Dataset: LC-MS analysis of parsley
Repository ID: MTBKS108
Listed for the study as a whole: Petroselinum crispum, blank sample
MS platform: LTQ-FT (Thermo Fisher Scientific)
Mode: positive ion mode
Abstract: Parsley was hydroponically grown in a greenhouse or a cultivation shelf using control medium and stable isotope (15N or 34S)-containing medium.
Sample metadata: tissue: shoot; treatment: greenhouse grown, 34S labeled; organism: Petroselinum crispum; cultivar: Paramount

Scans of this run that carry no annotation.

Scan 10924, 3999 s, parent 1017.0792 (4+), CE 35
(308.0569 37%)  (529.4223 18%)  (707.2552 14%)  (725.2742 23%)  (779.3326 8%)  (818.3575 9%)  (836.2404 25%)  (854.2777 100%)  (887.2697 17%)  (998.3523 36%)

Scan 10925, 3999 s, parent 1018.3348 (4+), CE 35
(310.1271 50%)  (529.4032 13%)  (727.3912 20%)  (837.7449 26%)  (838.4199 15%)  (855.2932 44%)  (856.2441 100%)  (879.3937 20%)  (889.1837 24%)  (999.3652 17%)

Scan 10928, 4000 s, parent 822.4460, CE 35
(463.4084 35%)  (583.5635 20%)  (607.4201 100%)  (751.4800 14%)  (760.4958 19%)  (765.7703 26%)  (766.3763 25%)  (769.3934 17%)  (786.7521 22%)  (814.3527 10%)

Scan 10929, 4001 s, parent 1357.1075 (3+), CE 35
(1183.4651 13%)  (1198.6785 100%)  (1232.2941 30%)  (1247.1970 13%)  (1248.0375 55%)  (1304.0779 15%)  (1591.8672 13%)  (1648.8953 16%)  (1796.9236 75%)  (1797.7531 92%)

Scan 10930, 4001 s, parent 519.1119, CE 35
(271.0427 100%)  (433.0516 23%)  (475.0799 3%)  (501.2139 5%)

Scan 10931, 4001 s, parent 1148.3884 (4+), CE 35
(827.0345 14%)  (876.4335 30%)  (925.8684 28%)  (961.5050 48%)  (1334.5067 100%)  (1369.9386 47%)  (1419.3907 22%)  (1468.7023 23%)  (1469.4158 27%)  (1525.5804 13%)

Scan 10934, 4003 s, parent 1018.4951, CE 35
(310.0773 60%)  (461.2726 13%)  (727.2240 27%)  (838.3984 32%)  (856.2896 100%)  (889.2551 26%)  (943.5309 11%)  (972.3413 12%)  (982.3586 11%)  (1000.3751 41%)

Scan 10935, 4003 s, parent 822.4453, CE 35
(463.3658 56%)  (607.3866 100%)  (737.1496 16%)  (751.3768 12%)  (765.6795 11%)  (766.6036 13%)  (769.4776 26%)  (786.7991 57%)  (800.5037 12%)  (803.4566 13%)

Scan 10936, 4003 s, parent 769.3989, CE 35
(279.2948 9%)  (285.3261 18%)  (431.2754 12%)  (463.3363 25%)  (581.2825 10%)  (607.4720 40%)  (687.6805 21%)  (715.6063 19%)  (751.1152 100%)  (751.7264 15%)

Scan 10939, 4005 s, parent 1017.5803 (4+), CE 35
(308.1311 41%)  (708.2638 19%)  (837.2386 25%)  (855.2422 100%)  (954.9897 14%)  (963.1987 14%)  (995.9077 13%)  (999.3431 36%)  (1000.5382 19%)  (1155.7646 16%)

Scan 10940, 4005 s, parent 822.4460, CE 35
(445.2874 11%)  (463.4393 21%)  (475.0115 7%)  (607.4156 100%)  (645.5001 6%)  (751.1457 6%)  (765.7851 13%)  (771.8745 7%)  (786.7405 42%)  (787.8758 5%)

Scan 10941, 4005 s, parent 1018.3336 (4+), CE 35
(307.9971 31%)  (310.1569 37%)  (726.9312 21%)  (838.3496 34%)  (854.8405 23%)  (855.6710 51%)  (856.4655 100%)  (889.4288 34%)  (999.3594 36%)  (1156.1213 42%)

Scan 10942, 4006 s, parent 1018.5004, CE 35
(310.1600 49%)  (461.3171 10%)  (727.4283 18%)  (765.8875 10%)  (838.4011 30%)  (856.2540 100%)  (878.8517 10%)  (943.5552 12%)  (971.0331 18%)  (1000.2894 35%)

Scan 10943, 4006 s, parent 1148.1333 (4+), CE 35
(876.4637 35%)  (925.8872 22%)  (926.7278 19%)  (961.6038 64%)  (1334.2931 37%)  (1335.1404 100%)  (1370.6207 41%)  (1419.5677 21%)  (1420.4385 30%)  (1469.7083 21%)

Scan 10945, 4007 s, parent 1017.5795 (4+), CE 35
(308.1679 29%)  (708.5901 25%)  (725.8221 22%)  (837.4540 26%)  (855.4092 100%)  (942.4858 20%)  (998.9385 41%)  (1001.7196 21%)  (1186.3082 29%)  (1313.9012 21%)

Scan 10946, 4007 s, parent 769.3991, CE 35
(339.2904 18%)  (395.1932 19%)  (483.1655 20%)  (541.2177 15%)  (553.4595 28%)  (589.3072 29%)  (607.4080 100%)  (636.8827 16%)  (687.3716 19%)  (751.3535 81%)

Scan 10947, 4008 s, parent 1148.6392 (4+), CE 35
(770.4644 15%)  (876.5010 38%)  (925.9285 30%)  (961.6029 70%)  (1334.5240 100%)  (1335.2921 27%)  (1369.8187 30%)  (1370.7560 27%)  (1419.4854 19%)  (1420.3860 22%)

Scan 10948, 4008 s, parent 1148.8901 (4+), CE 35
(827.1146 44%)  (876.4775 53%)  (926.1425 55%)  (961.3373 71%)  (962.1196 65%)  (1334.4994 87%)  (1335.2107 100%)  (1370.8732 75%)  (1419.5504 41%)  (1420.2885 50%)

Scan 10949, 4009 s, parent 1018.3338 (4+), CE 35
(310.2111 38%)  (765.8448 25%)  (838.3237 35%)  (855.5104 55%)  (856.3729 100%)  (878.9333 35%)  (971.2068 23%)  (999.4736 33%)  (1000.4907 29%)  (1155.8188 26%)

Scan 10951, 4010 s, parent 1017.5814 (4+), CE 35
(308.1317 62%)  (462.1863 47%)  (712.2578 43%)  (765.6450 67%)  (819.7559 44%)  (855.1613 100%)  (918.0840 52%)  (970.8522 51%)  (999.3020 63%)  (1063.6445 58%)

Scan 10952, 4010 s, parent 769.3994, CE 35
(269.2822 21%)  (395.2679 27%)  (447.3739 26%)  (483.1522 27%)  (573.3076 14%)  (589.3990 38%)  (607.4371 70%)  (725.5102 22%)  (733.6376 41%)  (751.4290 100%)

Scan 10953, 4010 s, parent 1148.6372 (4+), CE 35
(827.1278 42%)  (876.3146 40%)  (925.9014 35%)  (961.3329 50%)  (1334.5245 100%)  (1335.3600 41%)  (1369.9843 50%)  (1419.3079 33%)  (1420.1210 37%)  (1469.0162 36%)

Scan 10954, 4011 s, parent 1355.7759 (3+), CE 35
(1183.2124 11%)  (1197.9174 78%)  (1218.7921 11%)  (1231.5626 33%)  (1247.2798 40%)  (1403.6489 13%)  (1590.9220 12%)  (1647.9408 27%)  (1796.4987 100%)  (1797.5266 13%)

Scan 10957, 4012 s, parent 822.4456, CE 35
(446.4443 9%)  (463.4127 16%)  (464.3564 14%)  (607.6450 25%)  (608.3906 100%)  (738.4677 7%)  (746.3568 5%)  (759.7973 5%)  (770.3469 14%)  (795.1888 12%)

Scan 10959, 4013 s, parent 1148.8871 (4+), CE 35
(827.0363 31%)  (876.5564 38%)  (926.2836 38%)  (961.6014 82%)  (1334.5323 64%)  (1335.3341 100%)  (1370.0361 30%)  (1370.8889 35%)  (1420.3003 57%)  (1470.0574 23%)

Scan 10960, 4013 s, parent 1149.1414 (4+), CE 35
(876.6174 47%)  (926.0903 65%)  (961.5936 100%)  (962.4777 26%)  (1334.5656 49%)  (1335.2378 89%)  (1335.9615 100%)  (1370.9100 75%)  (1420.0881 54%)  (1469.9098 36%)

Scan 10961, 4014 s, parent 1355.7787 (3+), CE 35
(1183.2217 10%)  (1198.0646 53%)  (1231.6561 14%)  (1247.2349 41%)  (1303.8086 13%)  (1403.8199 14%)  (1460.2213 13%)  (1647.8822 21%)  (1796.5126 100%)  (1847.0085 12%)

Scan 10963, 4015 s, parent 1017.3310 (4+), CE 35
(308.2085 57%)  (484.5071 22%)  (725.3251 33%)  (854.2212 100%)  (855.1841 24%)  (949.9152 18%)  (991.6747 25%)  (998.2922 25%)  (1000.9797 23%)  (1137.5393 18%)

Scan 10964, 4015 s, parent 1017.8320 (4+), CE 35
(855.2872 58%)  (878.4113 61%)  (970.6531 100%)  (999.1658 82%)  (1063.9058 56%)  (1120.0649 71%)  (1154.9680 77%)  (1155.9468 76%)  (1183.2939 85%)  (1247.6527 73%)

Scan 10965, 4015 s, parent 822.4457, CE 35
(303.1401 19%)  (446.2645 22%)  (464.4758 34%)  (607.7243 21%)  (608.4984 100%)  (691.3218 13%)  (752.2861 24%)  (770.4781 34%)  (778.9249 15%)  (805.3163 52%)
